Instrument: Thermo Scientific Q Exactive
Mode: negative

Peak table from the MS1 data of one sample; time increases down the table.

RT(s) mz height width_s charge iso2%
680 381.150 2.6e5 30 - -
680 116.033 2.1e5 6 - -
680 174.038 2.0e5 36 - -
680 363.099 2.2e5 8 - -
680 73.029 1.6e6 28 - -
680 378.141 8.0e5 31 - -
680 75.000 5.2e5 28 - -
680 106.041 3.0e5 2 - -
680 189.077 2.8e5 7 - -
681 154.062 1.5e6 30 - -
681 565.230 1.1e6 30 - -
681 247.102 8.9e5 30 - -
681 115.040 6.8e5 10 - -
681 239.078 6.5e5 31 - -
681 165.041 6.0e5 34 - -
681 250.076 5.4e5 45 - -
681 564.230 3.6e5 29 - -
681 247.082 2.1e5 13 - -
681 103.022 1.9e5 28 - -
681 126.905 3.9e5 3 - -
681 205.051 2.6e5 38 - -
681 92.007 2.5e5 3 - -
681 365.139 2.4e5 24 - -
681 148.044 2.3e5 3 - -
681 186.081 2.1e5 25 - -
681 119.017 8.1e5 1 - -
681 183.070 6.4e5 29 - -
682 75.009 7.3e5 1 - -
682 148.044 2.4e5 4 - -
682 185.174 3.3e5 11 - -
682 179.056 1.2e6 32 - -
682 184.994 9.3e5 3 - -
682 104.035 3.3e5 30 - -
682 211.073 2.8e5 27 - -
682 233.103 2.0e5 8 - -
683 119.017 8.7e5 5 - -
683 117.038 7.8e5 24 - -
683 166.062 7.2e5 31 - -
683 156.027 4.4e5 39 - -
683 143.024 9.0e5 41 - -
683 148.052 4.2e5 30 - -
683 126.905 3.8e5 2 - -
684 91.031 6.2e5 14 - -
684 393.142 3.2e5 34 - -
684 214.833 2.5e5 37 - -
684 90.019 1.3e6 31 - -
684 117.059 1.9e5 7 - -
685 131.091 5.4e5 63 - -
685 392.150 2.4e5 15 - -
685 212.835 2.4e5 34 - -
686 134.895 9.3e5 3 - -
686 222.047 7.6e5 35 - -
686 215.033 3.7e5 35 - -
686 73.020 3.2e5 10 - -
686 126.905 4.2e5 4 - -
686 185.172 3.4e5 4 - -
687 91.031 5.5e5 2 - -
687 184.979 3.9e5 14 - -
687 75.009 7.2e5 4 - -
687 106.041 4.6e5 1 - -
687 242.052 3.3e5 44 - -
687 231.099 1.9e5 8 - -
688 99.009 4.2e5 18 - -
688 221.156 2.5e5 8 - -
688 134.895 8.6e5 3 - -
688 91.031 4.9e5 9 - -
688 245.217 3.7e5 4 - -
689 185.174 3.0e5 5 - -
689 75.009 6.5e5 2 - -
689 377.147 4.0e5 30 - -
689 184.979 2.9e5 2 - -
690 134.895 7.3e5 3 - -
690 103.040 2.3e5 27 - -
690 75.009 7.0e5 3 - -
690 126.905 3.7e5 4 - -
690 148.044 2.1e5 7 - -
691 101.024 5.4e5 216 - -
691 212.093 3.8e5 11 - -
691 160.025 2.1e5 7 - -
691 232.083 2.0e5 7 - -
692 129.019 4.5e5 18 - -
693 184.995 7.0e5 6 - -
693 247.949 2.6e5 10 - -
693 103.040 2.2e5 7 - -
694 275.114 4.0e5 12 - -
694 185.171 1.9e5 3 - -
694 141.070 1.9e5 17 - -
695 114.936 1.4e6 37 - -
695 126.905 3.9e5 2 - -
695 114.056 2.2e5 22 - -
695 140.963 1.9e5 5 - -
695 288.109 2.4e5 5 - -
696 304.061 7.1e5 12 - -
699 126.905 4.3e5 5 - -
699 184.997 3.5e5 5 - -
700 106.041 2.3e5 2 - -
700 156.030 2.1e5 8 - -
701 141.071 1.9e5 6 - -
702 185.155 2.1e5 5 - -
702 247.082 2.2e5 35 - -
702 233.103 2.0e5 7 1 -
702 126.905 4.6e5 4 - -
702 140.963 2.0e5 9 - -
703 141.070 2.0e5 7 - -
705 114.936 1.6e6 6 - -
711 784.151 5.4e5 8 1 9
711 232.083 2.2e5 8 - -
711 391.572 2.0e5 9 2 -
713 141.070 2.0e5 6 - -
713 182.010 8.2e5 10 1 -
713 189.041 4.5e5 17 1 -
713 138.020 5.6e5 14 - -
713 106.041 2.9e5 1 - -
715 126.905 4.0e5 3 - -
715 102.056 2.6e5 30 - -
715 288.109 2.4e5 8 1 -
715 94.030 4.0e5 11 - -
715 140.964 1.9e5 2 - -
720 126.905 3.9e5 3 - -
721 296.942 3.3e5 27 1 -
724 126.905 3.9e5 6 - -
727 179.038 9.4e5 121 - -
727 205.072 5.8e5 14 1 -
727 664.118 5.8e5 8 1 7
729 126.905 3.8e5 2 - -
729 106.041 3.5e5 1 - -
730 191.056 2.0e5 44 - -
730 126.905 3.8e5 3 - -
731 141.070 2.0e5 4 - -
733 126.905 3.5e5 3 - -
733 177.041 3.1e5 21 - -
733 172.958 2.6e5 71 - -
734 140.964 1.9e5 4 - -
735 141.071 1.9e5 4 - -
736 126.905 3.4e5 3 - -
739 126.905 3.2e5 2 - -
740 296.952 4.0e5 42 1 49
740 140.963 2.0e5 14 - -
741 126.905 3.1e5 2 - -
742 126.905 3.0e5 2 - -
743 320.093 1.4e6 16 1 5
743 193.035 1.3e6 24 1 -
744 123.947 2.0e5 11 - -
747 124.984 1.9e5 61 - -
747 86.000 1.6e6 207 - -
749 142.996 4.3e5 122 - -
749 181.010 3.9e5 63 - -
750 123.858 2.1e5 6 - -
751 123.946 2.2e5 1 - -
751 141.070 1.9e5 1 - -
752 100.986 2.4e5 74 - -
752 140.964 1.9e5 2 - -
753 123.946 2.3e5 2 - -
753 141.070 1.9e5 2 - -
754 147.947 9.6e5 22 - -
755 126.905 3.0e5 10 - -
756 146.908 2.1e5 24 - -
756 103.957 3.0e5 20 - -
757 149.945 4.4e5 25 - -
758 215.838 5.0e5 33 - -
759 203.869 4.7e5 19 - -
759 123.947 2.8e5 2 - -
759 125.946 2.1e5 2 - -
759 141.071 1.9e5 4 - -
760 205.867 4.6e5 20 - -
760 217.836 2.4e5 29 - -
760 216.831 7.8e5 11 - -
761 221.801 1.4e6 6 - -
761 136.892 1.4e6 1 - -
761 136.863 1.4e6 1 - -
761 98.967 8.4e5 1 - -
761 221.053 6.3e5 1 - -
761 135.895 5.0e5 1 - -
761 197.808 3.5e5 1 - -
761 227.794 2.6e5 5 - -
761 138.860 2.2e5 1 - -
761 92.928 2.0e5 1 - -
761 235.954 3.0e5 49 - -
762 125.854 2.4e5 6 - -
762 125.944 2.1e5 5 - -
763 145.989 2.3e5 4 - -
763 140.963 2.0e5 6 - -
765 123.947 2.4e5 2 - -
765 141.070 2.0e5 5 - -
766 193.065 3.0e5 7 - -
766 175.036 2.9e5 7 - -
766 123.858 2.2e5 6 - -
766 140.963 2.0e5 13 - -
766 88.040 3.5e5 26 - -
766 132.030 1.9e5 7 - -
766 231.024 2.9e5 13 - -
767 315.081 3.1e5 8 - -
767 250.031 2.3e5 18 - -
768 228.049 5.3e5 10 1 -
768 808.119 2.7e5 11 1 -
768 168.028 1.1e6 12 - -
769 245.971 2.0e5 9 - -
769 164.039 1.4e6 14 - -
769 106.041 2.3e5 1 - -
769 635.143 2.0e5 9 1 -
